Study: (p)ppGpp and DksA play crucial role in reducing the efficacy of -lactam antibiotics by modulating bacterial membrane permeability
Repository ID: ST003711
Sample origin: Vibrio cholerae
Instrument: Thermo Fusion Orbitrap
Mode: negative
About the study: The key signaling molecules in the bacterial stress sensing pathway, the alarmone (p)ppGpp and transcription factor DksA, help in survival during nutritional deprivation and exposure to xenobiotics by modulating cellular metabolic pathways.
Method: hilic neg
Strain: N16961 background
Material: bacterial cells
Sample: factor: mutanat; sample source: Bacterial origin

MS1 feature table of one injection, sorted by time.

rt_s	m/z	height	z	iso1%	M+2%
1050	173.0818	5.4e3	-	-	-
1050	267.1968	5.0e3	-	-	-
1052	98.0246	2.9e4	-	-	-
1052	236.9714	5.1e3	-	-	-
1054	113.0242	1.0e4	-	-	-
1055	116.9723	5.4e4	-	-	-
1055	87.0086	1.5e4	-	-	-
1055	135.0310	5.1e3	-	-	-
1055	111.0086	4.9e3	-	-	-
1057	492.8555	6.1e3	-	-	-
1057	96.9599	5.4e3	-	-	-
1063	112.9991	6.3e3	-	-	-
1064	115.0399	3.4e4	-	-	-
1066	108.9018	4.4e4	-	-	-
1068	176.9359	5.2e3	-	-	-
1070	98.9667	4.6e4	-	-	-
1070	83.0249	2.8e4	-	-	-
1071	131.0348	7.3e3	-	-	-
1073	174.9924	3.9e4	-	-	-
1077	134.0471	4.1e4	-	-	-
1077	127.0011	3.5e4	-	-	-
1077	127.0399	5.9e3	-	-	-
1080	241.1810	5.6e3	-	-	-
1084	75.0086	4.8e4	-	-	-
1084	115.0399	3.5e4	-	-	-
1084	98.0246	3.1e4	-	-	-
1084	199.1340	1.1e4	-	-	-
1085	116.9723	5.8e4	-	-	-
1085	129.0556	4.0e4	-	-	-
1085	310.9346	2.6e4	-	-	-
1085	72.9929	1.4e4	-	-	-
1085	145.0869	1.2e4	-	-	-
1085	272.9697	5.2e3	-	-	-
1087	157.0869	3.0e4	-	-	-
1087	378.8647	6.1e3	-	-	-
1091	378.8857	5.0e3	-	-	-
1094	506.8887	7.2e3	-	-	-
1094	135.0310	5.1e3	-	-	-
1096	134.0470	3.5e4	-	-	-
1096	220.1469	2.3e4	-	-	-
